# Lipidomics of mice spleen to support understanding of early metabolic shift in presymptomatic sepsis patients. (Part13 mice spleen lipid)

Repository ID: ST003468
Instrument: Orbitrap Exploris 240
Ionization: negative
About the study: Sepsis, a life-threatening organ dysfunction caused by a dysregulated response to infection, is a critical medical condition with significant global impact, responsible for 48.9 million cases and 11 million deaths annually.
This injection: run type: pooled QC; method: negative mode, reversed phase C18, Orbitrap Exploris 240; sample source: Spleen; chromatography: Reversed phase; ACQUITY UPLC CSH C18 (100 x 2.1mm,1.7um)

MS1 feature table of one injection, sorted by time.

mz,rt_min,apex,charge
203.074,6.54,1.4e6,-
1421.263,6.54,1.2e6,1
868.047,6.54,9.9e5,1
816.071,6.54,8.3e5,-
772.145,6.54,7.8e5,-
766.095,6.54,7.5e5,-
843.149,6.54,4.6e5,-
783.099,6.55,9.0e5,-
594.042,6.56,2.1e6,-
740.546,6.56,2.0e6,-
775.065,6.56,1.7e6,-
612.133,6.56,1.5e6,-
786.096,6.56,1.4e6,1
725.144,6.56,9.8e5,-
201.071,6.56,9.6e5,-
771.145,6.56,8.0e5,-
1424.258,6.56,6.0e5,-
773.069,6.57,2.0e6,-
203.082,6.57,1.5e6,-
757.172,6.57,1.4e6,-
773.144,6.57,6.5e5,-
684.248,6.58,8.9e5,-
849.120,6.58,8.2e5,-
878.076,6.58,8.0e5,-
1420.262,6.58,6.5e5,-
785.098,6.58,6.3e5,-
304.914,6.59,1.2e6,-
507.122,6.59,5.0e5,-
849.111,6.62,1.2e6,1
821.115,6.62,4.9e5,-
440.889,6.65,3.3e5,-
550.183,6.66,1.1e6,1
547.322,6.66,9.4e5,1
215.869,6.66,3.7e5,-
339.200,6.66,2.8e5,-
999.127,6.66,2.7e5,1
879.214,6.67,2.0e6,-
591.329,6.67,1.8e6,1
556.218,6.67,1.6e6,1
600.225,6.67,7.3e5,1
421.226,6.67,5.7e5,-
325.184,6.67,4.7e5,1
242.944,6.67,4.4e5,-
869.184,6.67,4.0e5,1
239.949,6.67,3.5e5,-
610.253,6.67,3.2e5,1
217.865,6.67,3.0e5,-
953.122,6.68,1.8e6,1
967.174,6.68,1.1e6,-
969.173,6.68,1.1e6,1
221.025,6.68,9.8e5,-
590.334,6.68,4.5e5,-
531.350,6.68,4.2e5,1
894.202,6.68,3.8e5,1
867.188,6.68,3.7e5,-
545.346,6.68,3.5e5,-
868.188,6.68,3.5e5,-
288.937,6.68,3.4e5,-
877.125,6.69,1.7e6,1
968.175,6.69,1.1e6,-
314.078,6.69,7.7e5,-
371.066,6.69,6.7e5,-
881.211,6.69,6.1e5,1
240.059,6.69,5.4e5,-
387.097,6.69,5.1e5,1
224.027,6.69,3.7e5,-
249.978,6.69,3.4e5,-
225.025,6.69,2.8e5,-
1045.230,6.69,2.7e5,1
1044.229,6.69,2.6e5,-
297.047,6.70,8.8e5,-
241.056,6.70,4.3e5,-
315.075,6.70,4.2e5,-
981.225,6.70,3.2e5,1
1017.204,6.70,3.1e5,1
737.537,6.72,4.1e5,1
1043.170,6.72,3.3e5,1
971.170,6.72,3.2e5,1
1070.113,6.72,2.9e5,-
1095.219,6.73,8.6e5,1
1081.152,6.73,4.2e5,1
945.510,6.73,3.5e5,1
1080.143,6.73,3.5e5,-
1072.113,6.73,3.0e5,-
815.553,6.75,1.1e6,1
744.139,6.75,4.5e5,-
883.539,6.75,3.3e5,1
1051.189,6.75,2.6e5,1
799.138,6.76,8.7e5,1
976.132,6.76,8.4e5,-
877.524,6.76,7.0e5,1
951.177,6.76,3.9e5,-
819.067,6.77,3.1e5,-
933.127,6.78,2.2e6,1
952.051,6.78,1.0e6,1
855.132,6.78,4.5e5,1
962.080,6.79,1.4e6,1
968.102,6.79,9.8e5,-
977.133,6.79,7.4e5,1
801.131,6.79,6.6e5,-
